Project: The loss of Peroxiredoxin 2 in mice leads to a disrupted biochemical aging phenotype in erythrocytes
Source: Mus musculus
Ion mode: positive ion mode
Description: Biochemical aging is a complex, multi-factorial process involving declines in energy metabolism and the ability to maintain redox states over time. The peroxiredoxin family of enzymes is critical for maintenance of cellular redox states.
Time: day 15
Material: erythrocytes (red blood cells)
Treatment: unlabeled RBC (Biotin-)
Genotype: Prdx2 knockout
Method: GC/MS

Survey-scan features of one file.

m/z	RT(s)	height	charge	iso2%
278.2	414	3.7e5	1	20
133.0	414	3.6e5	-	-
59.1	415	3.1e5	-	-
241.1	415	4.1e6	1	9
256.1	415	6.5e5	1	9
240.1	415	4.0e5	-	-
113.1	415	3.7e5	-	-
255.2	415	4.2e5	-	-
216.3	422	4.1e5	1	11
72.1	422	3.2e5	-	-
73.0	426	1.5e6	1	-
218.2	426	7.3e5	-	-
219.2	426	4.6e5	-	-
117.0	426	3.9e5	-	-
125.2	444	5.3e5	-	-
126.1	444	6.8e6	1	1
75.0	444	3.3e5	-	-
72.7	449	3.1e5	-	-
72.7	456	3.0e5	-	-
71.1	465	3.1e5	-	-
73.1	465	1.0e6	-	-
281.1	465	5.3e5	-	-
147.2	465	4.6e5	-	-
147.1	469	1.6e6	1	10
151.1	469	5.0e5	-	-
91.1	470	3.6e6	-	-
92.1	470	3.3e6	1	1
57.2	470	6.1e5	-	-
133.1	470	3.8e5	-	-
77.0	470	3.6e5	-	-
105.1	470	3.0e5	1	6
73.0	470	2.1e6	1	-
190.3	470	8.7e5	-	-
281.1	470	7.4e5	-	-
72.4	473	4.7e5	-	-
73.0	473	2.0e6	1	14
147.1	473	9.7e5	1	12
196.1	484	7.7e6	1	6
270.2	484	3.4e5	1	14
73.0	485	4.1e6	1	11
147.1	485	8.5e5	-	-
77.0	485	5.9e5	-	-
72.4	485	4.9e5	-	-
201.8	487	3.8e5	-	-
232.1	487	7.1e6	1	9
218.2	487	1.5e6	1	12
147.1	487	1.4e6	-	-
188.2	487	6.0e5	-	-
230.7	487	4.3e5	-	-
148.1	487	3.3e5	-	-
133.1	487	3.2e5	-	-
73.0	487	7.8e6	1	11
100.1	487	1.3e6	1	5
231.1	487	6.6e5	-	-
146.4	487	4.7e5	-	-
202.2	487	4.3e5	-	-
216.1	487	3.4e5	-	-
155.0	489	8.0e5	-	-
258.1	489	5.2e5	1	-
156.1	489	6.7e6	1	4
73.0	489	4.6e6	1	-
230.1	489	6.8e5	-	-
72.1	489	3.9e5	-	-
73.1	503	6.8e5	-	-
115.2	503	4.5e5	1	15
299.1	511	3.1e5	1	19
142.1	528	1.1e6	-	-
70.0	528	5.2e5	1	-
146.7	529	8.7e5	-	-
73.0	530	3.9e6	1	23
246.2	530	3.8e6	1	9
147.1	530	1.3e6	1	17
128.1	530	1.3e6	-	-
245.2	530	6.1e5	-	-
156.1	530	4.9e5	-	-
230.2	530	4.6e5	1	10
72.1	530	3.7e5	-	-
129.1	530	3.1e5	-	-
84.1	530	3.0e5	1	13
73.1	545	6.1e5	-	-
451.1	545	3.7e5	1	23
73.1	550	5.1e5	-	-
92.1	558	3.0e6	1	2
91.1	558	2.6e6	-	-
218.2	558	8.1e5	1	-
133.1	558	3.2e5	-	-
104.9	558	3.8e5	1	-
277.3	561	3.4e6	1	6
292.3	561	1.4e6	1	8
72.4	561	7.7e5	-	-
221.1	561	7.0e5	1	6
276.6	561	4.6e5	-	-
73.1	561	4.6e6	1	13
57.1	561	7.5e5	-	-
260.2	568	3.5e5	-	-
227.2	574	1.8e6	1	12
216.2	574	3.4e5	-	-
73.0	574	3.2e6	1	13
147.1	574	1.4e6	1	8
203.2	574	1.1e6	1	11
317.2	574	4.9e5	-	-
128.1	574	4.3e5	-	-
125.9	574	3.6e5	-	-
156.1	574	3.5e5	1	-
144.7	583	7.4e5	-	-
201.2	583	3.3e5	-	-
73.0	583	1.2e7	-	-
117.0	583	8.8e6	1	4
75.0	583	7.8e6	1	6
271.3	583	7.3e6	1	6
129.0	583	3.2e6	1	-
132.1	583	2.5e6	-	-
145.1	583	2.0e6	1	-
55.1	583	1.8e6	-	-
74.1	583	1.8e6	-	-
131.1	583	1.6e6	-	-
116.1	583	1.1e6	-	-
71.9	583	8.4e5	-	-
270.5	583	8.2e5	-	-
69.1	583	7.1e5	-	-
57.1	583	5.8e5	-	-
133.1	583	4.8e5	-	-
115.2	583	3.9e5	-	-
227.2	583	3.6e5	-	-
56.1	583	3.6e5	-	-
81.2	583	3.5e5	-	-
67.1	583	3.5e5	-	-
97.1	583	3.4e5	-	-
61.1	583	3.2e5	1	-
144.2	583	3.5e5	-	-
357.2	584	4.0e5	-	-
299.1	585	8.1e5	1	14
147.1	589	4.6e5	-	-
346.2	589	3.2e5	-	-
253.1	589	2.6e6	1	15
331.1	589	8.7e5	1	20
269.1	589	3.6e5	1	-
73.0	591	1.2e6	-	-
156.1	591	8.7e5	-	-
155.1	591	6.0e5	-	-
75.1	591	4.1e5	-	-
73.1	594	7.3e5	-	-
71.5	602	5.3e5	-	-
218.1	602	2.0e7	1	9
226.1	602	8.5e6	1	-
147.1	602	3.5e6	1	7
228.1	602	3.3e6	1	4
100.1	602	2.0e6	-	-
217.0	602	1.1e6	-	-
225.2	602	1.0e6	-	-
300.2	602	9.5e5	-	-
125.0	602	9.1e5	1	29
215.9	602	4.7e5	-	-
301.1	602	4.2e5	-	-
211.2	602	3.9e5	-	-
133.1	602	3.6e5	-	-
131.1	602	3.4e5	-	-
101.1	602	3.2e5	-	-
73.0	602	2.1e7	1	8
216.5	602	1.0e6	-	-
59.1	602	4.8e5	-	-
146.1	602	4.7e5	-	-
302.2	602	4.5e5	-	-
103.1	602	4.3e5	1	15
130.0	602	4.2e5	-	-
132.1	602	4.2e5	-	-
72.1	602	1.0e6	-	-
257.2	606	3.2e5	1	24
73.0	607	1.4e6	-	-
142.1	607	9.2e5	1	11
174.1	607	6.4e5	1	12
73.1	609	5.4e5	-	-
157.2	610	3.5e5	1	12
73.1	620	4.7e5	-	-
327.1	624	9.3e5	1	19
405.1	624	6.9e5	1	22
156.1	624	4.3e5	-	-
72.5	630	3.7e5	-	-
73.1	631	1.7e6	1	12
147.1	631	4.2e5	-	-
92.1	636	3.5e6	1	1
91.1	636	2.5e6	-	-
246.3	636	5.0e5	1	2
57.1	636	3.8e5	-	-
105.1	636	3.5e5	-	-
133.1	636	3.2e5	-	-
72.4	644	8.7e5	-	-
173.2	644	6.1e5	-	-
73.0	644	7.3e6	1	7
174.1	644	5.0e6	1	7
317.2	644	3.9e6	1	13
156.1	644	2.3e6	1	10
128.2	644	1.4e6	1	29
230.2	644	1.1e6	1	7
147.1	644	1.0e6	1	9
59.1	644	5.8e5	-	-
100.1	644	5.7e5	-	-
228.2	644	5.3e5	-	-
200.2	644	5.3e5	-	-
146.2	644	4.6e5	-	-
155.2	644	4.3e5	-	-
86.1	644	4.3e5	-	-
154.1	644	3.6e5	-	-
131.1	644	3.5e5	-	-
229.4	644	3.2e5	-	-
88.1	644	3.1e5	1	-
218.2	644	3.1e5	-	-
127.9	644	1.3e6	1	-
73.0	681	4.0e6	-	-
117.0	681	3.6e6	1	4
313.3	681	3.2e6	1	5
129.0	681	1.7e6	1	-
132.0	681	1.2e6	-	-
145.0	681	1.2e6	1	-
131.1	681	7.9e5	-	-
69.1	681	3.7e5	-	-
312.4	681	3.6e5	-	-
57.2	681	3.4e5	-	-
75.0	682	2.8e6	1	7
55.1	682	7.7e5	-	-
116.2	682	7.6e5	-	-
74.2	682	5.9e5	-	-
318.1	692	5.7e5	1	17
146.7	692	3.5e5	-	-
73.0	693	1.9e6	1	9
217.2	693	1.2e6	1	9
305.2	693	1.0e6	1	18
147.1	693	9.4e5	1	9
191.1	693	5.7e5	1	14
204.1	693	4.4e5	1	22
92.1	697	4.6e6	1	1
91.1	697	3.3e6	-	-
274.3	697	9.9e5	1	2
57.1	697	4.8e5	1	8
105.1	697	4.2e5	-	-
133.1	697	4.2e5	-	-
55.1	697	3.2e5	-	-
299.2	715	9.2e5	1	13
297.2	715	4.1e5	-	-
73.1	716	9.1e5	-	-
211.1	716	3.4e5	1	14
147.1	721	4.7e5	-	-
73.0	721	1.5e6	-	-
299.1	721	3.9e5	1	15
129.0	723	7.1e5	-	-
339.3	723	5.2e5	-	-
145.2	723	3.6e5	-	-
75.0	724	1.2e6	1	12
117.1	724	9.3e5	1	14
55.1	724	5.5e5	-	-
129.1	729	1.0e6	-	-
116.3	729	4.8e5	-	-
340.8	729	4.3e5	-	-
73.0	729	3.3e6	-	-
117.0	729	2.4e6	1	4
75.0	729	1.8e6	1	9
341.4	729	1.4e6	1	11
132.1	729	8.1e5	-	-
145.1	729	7.9e5	-	-
55.1	729	6.0e5	-	-
74.2	729	4.8e5	-	-
131.1	729	4.0e5	-	-
174.2	731	3.9e5	-	-
144.1	732	8.3e5	-	-
116.1	732	5.0e5	-	-
204.1	741	3.3e5	-	-
92.1	745	3.6e6	1	1
91.1	745	2.8e6	-	-
302.3	745	9.6e5	1	-
133.1	745	4.3e5	-	-
57.1	745	4.2e5	-	-
105.1	745	3.7e5	-	-
55.1	745	3.1e5	-	-
73.1	755	9.2e5	-	-
75.0	755	6.9e5	1	-
79.1	755	4.1e5	-	-
117.0	755	3.7e5	-	-
80.1	756	3.4e5	-	-
67.0	756	3.0e5	-	-
258.2	757	5.6e5	1	9
245.2	771	3.2e5	-	-
281.1	773	3.0e5	-	-
330.3	784	7.0e5	1	-
92.1	784	4.3e6	1	3
91.1	784	2.7e6	-	-
133.1	784	4.8e5	-	-
57.2	784	4.7e5	-	-
105.1	784	4.1e5	-	-
55.1	784	3.4e5	-	-
281.1	795	3.4e5	-	-
206.6	801	3.3e5	-	-
73.0	802	1.6e6	-	-
147.1	815	3.9e5	1	-
206.6	833	3.6e5	-	-
206.5	849	3.9e5	-	-
147.1	851	3.7e5	-	-
206.5	869	6.4e5	-	-
206.3	878	3.5e5	-	-
374.4	883	2.2e6	1	7
333.4	883	2.1e6	1	7
359.4	883	1.5e6	1	5
373.4	883	1.1e6	-	-
261.3	883	1.0e6	1	6
166.2	883	5.4e5	-	-
153.2	883	5.0e5	-	-
99.2	883	4.7e5	-	-
464.5	883	4.5e5	1	15
167.2	883	4.4e5	-	-
449.4	883	4.2e5	1	-
112.2	883	4.0e5	-	-
138.2	883	3.8e5	-	-
192.3	883	3.1e5	-	-
131.1	883	5.2e6	-	-
125.1	883	1.2e6	-	-
151.2	883	1.2e6	-	-
76.1	883	1.2e6	-	-
165.2	883	9.8e5	-	-
150.2	883	9.3e5	-	-
124.2	883	7.3e5	-	-
332.5	883	7.1e5	-	-
164.2	883	6.9e5	-	-
113.1	883	6.8e5	-	-
218.3	883	5.8e5	-	-
139.2	883	5.8e5	-	-
126.2	883	5.1e5	-	-
152.2	883	4.9e5	-	-
358.5	883	4.7e5	-	-
221.2	883	4.5e5	-	-
190.2	883	3.4e5	-	-
98.2	883	3.3e5	-	-
150.3	883	7.8e5	-	-
458.4	883	2.4e6	1	13
128.0	883	1.9e6	-	-
275.3	883	1.8e6	1	7
94.1	883	1.4e6	-	-
219.3	883	1.4e6	-	-
122.1	883	1.4e6	-	-
326.1	883	9.8e5	-	-
174.2	883	9.6e5	-	-
274.4	883	9.2e5	-	-
115.1	883	9.0e5	-	-
206.3	883	8.3e5	-	-
191.2	883	8.3e5	-	-
260.3	883	6.5e5	-	-
273.4	883	6.3e5	-	-
325.2	883	6.0e5	-	-
204.3	883	5.9e5	-	-
68.1	883	5.8e5	-	-
341.1	883	5.1e5	-	-
188.3	883	5.0e5	-	-
104.0	883	4.7e5	-	-
212.1	883	4.7e5	-	-
176.2	883	4.5e5	-	-
231.2	883	4.2e5	-	-
216.2	883	4.2e5	-	-
194.2	883	4.1e5	-	-
220.3	883	4.0e5	-	-
202.3	883	4.0e5	-	-
178.2	883	3.6e5	-	-
254.4	883	3.5e5	-	-
299.3	883	3.4e5	-	-
339.2	883	3.4e5	-	-
183.2	883	3.4e5	-	-
283.3	883	3.3e5	-	-
311.4	883	3.1e5	-	-
244.6	883	3.0e5	-	-
129.0	884	2.9e7	1	-
329.4	884	1.7e7	1	4
73.0	884	1.5e7	1	-
75.0	884	1.1e7	-	-
368.4	884	9.4e6	1	5
95.1	884	8.0e6	1	27
121.1	884	7.0e6	-	-
119.1	884	7.0e6	-	-
145.1	884	6.9e6	-	-
81.1	884	6.9e6	1	-
353.3	884	6.6e6	1	6
57.1	884	6.3e6	1	6
55.1	884	5.9e6	-	-
69.1	884	5.8e6	-	-
107.1	884	5.4e6	-	-
328.4	884	5.3e6	-	-
105.1	884	5.3e6	-	-
93.1	884	4.8e6	-	-
71.1	884	4.7e6	-	-
133.1	884	4.7e6	-	-
159.2	884	4.3e6	-	-
120.1	884	4.2e6	-	-
109.1	884	4.1e6	1	-
79.1	884	4.0e6	-	-
143.1	884	3.9e6	-	-
147.2	884	3.8e6	-	-
91.1	884	3.8e6	-	-
247.3	884	3.5e6	1	5
135.1	884	3.4e6	-	-
213.2	884	3.3e6	-	-
67.1	884	3.1e6	-	-
255.3	884	3.0e6	1	11
161.2	884	2.9e6	-	-
117.1	884	2.6e6	-	-
